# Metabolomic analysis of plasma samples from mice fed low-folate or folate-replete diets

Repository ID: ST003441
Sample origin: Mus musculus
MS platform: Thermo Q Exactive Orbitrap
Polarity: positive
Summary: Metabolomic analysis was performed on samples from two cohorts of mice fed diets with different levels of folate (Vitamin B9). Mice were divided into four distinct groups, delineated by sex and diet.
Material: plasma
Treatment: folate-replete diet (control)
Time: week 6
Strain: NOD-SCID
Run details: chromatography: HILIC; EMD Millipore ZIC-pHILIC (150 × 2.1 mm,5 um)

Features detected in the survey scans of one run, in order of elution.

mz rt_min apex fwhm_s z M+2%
327.127 10.37 2.8e5 10 - -
527.158 10.37 2.6e5 12 - -
157.097 10.37 2.5e5 12 - -
683.574 10.37 2.1e5 19 - -
123.055 10.37 1.5e5 17 - -
104.111 10.39 4.7e5 8 - -
227.064 10.39 2.0e5 11 - -
186.124 10.39 1.5e5 14 - -
683.475 10.41 3.3e5 32 - -
212.107 10.41 2.9e5 8 - -
105.954 10.41 1.8e5 24 - -
445.164 10.41 1.7e5 25 - -
251.054 10.41 1.5e5 19 - -
176.067 10.43 7.9e5 11 - -
245.113 10.43 5.9e5 15 - -
123.040 10.43 3.7e5 86 - -
759.638 10.43 3.3e5 10 - -
405.199 10.43 2.4e5 29 - -
332.156 10.45 3.6e5 12 - -
803.524 10.45 2.6e5 11 - -
207.124 10.45 1.5e5 8 - -
139.050 10.45 1.3e5 10 - -
157.084 10.47 2.7e5 40 - -
744.533 10.47 2.3e5 11 - -
854.091 10.49 3.1e5 24 - -
203.053 10.49 2.4e5 33 - -
396.915 10.49 1.8e5 26 - -
391.960 10.49 1.8e5 12 - -
759.191 10.51 4.9e5 13 - -
262.150 10.51 3.9e5 11 - -
750.295 10.51 3.7e5 15 - -
854.340 10.51 1.9e5 5 - -
759.415 10.53 3.4e5 23 - -
252.049 10.53 1.9e5 12 - -
212.087 10.55 3.5e5 12 - -
155.107 10.57 3.0e5 90 - -
212.105 10.57 3.0e5 21 - -
135.107 10.57 2.1e5 6 - -
314.123 10.57 2.0e5 6 - -
836.607 10.59 1.8e5 13 - -
284.121 10.61 8.5e5 11 - -
232.140 10.61 6.0e5 13 - -
309.165 10.61 5.1e5 13 - -
750.343 10.61 2.8e5 17 - -
854.216 10.61 2.6e5 25 - -
758.774 10.63 2.7e5 7 - -
231.097 10.63 2.7e5 9 - -
267.020 10.65 7.8e5 12 - -
271.027 10.65 5.4e5 11 - -
278.987 10.65 3.6e5 11 - -
284.995 10.65 2.9e5 9 - -
265.009 10.65 2.0e5 7 - -
190.993 10.69 5.8e5 8 - -
822.129 10.69 5.0e5 7 - -
720.647 10.69 4.3e5 11 - -
295.150 10.71 3.0e5 7 - -
298.137 10.73 4.1e5 6 - -
219.134 10.75 5.0e5 6 - -
776.706 10.75 4.1e5 13 - -
262.103 10.76 9.5e5 8 - -
755.631 10.76 5.1e5 12 - -
221.077 10.76 3.2e5 5 - -
308.091 10.78 3.5e5 77 - -
798.928 10.80 5.3e5 11 - -
755.203 10.80 4.1e5 6 - -
212.087 10.80 2.6e5 8 - -
755.848 10.82 6.2e5 7 - -
734.568 10.82 4.1e5 8 - -
822.307 10.84 3.7e5 9 - -
212.106 10.86 2.4e5 9 - -
176.961 10.88 7.5e5 29 - -
336.894 10.88 5.8e5 14 - -
416.860 10.88 4.3e5 9 - -
358.876 10.88 3.4e5 14 - -
438.842 10.88 3.4e5 8 - -
256.928 10.90 3.9e5 15 - -
776.566 10.92 5.4e5 9 - -
223.075 10.92 4.8e5 8 - -
755.549 10.94 6.8e5 18 - -
170.096 10.96 2.6e5 6 - -
755.525 11.00 5.2e5 14 - -
776.682 11.00 5.0e5 8 - -
278.909 11.00 3.2e5 18 - -
776.537 11.02 7.2e5 9 - -
735.751 11.02 6.0e5 11 - -
735.326 11.02 5.5e5 12 - -
732.553 11.02 4.0e5 9 - -
380.857 11.04 4.9e5 32 - -
697.912 11.04 4.2e5 9 - -
776.707 11.06 6.7e5 7 - -
963.773 11.06 5.0e5 14 - -
798.957 11.06 3.2e5 15 - -
735.669 11.08 8.1e5 8 - -
798.785 11.08 6.7e5 13 - -
715.044 11.08 4.0e5 12 - -
735.960 11.10 9.9e5 12 - -
776.567 11.10 8.3e5 6 - -
754.502 11.10 6.7e5 8 - -
735.300 11.10 5.2e5 12 - -
822.456 11.10 4.7e5 13 - -
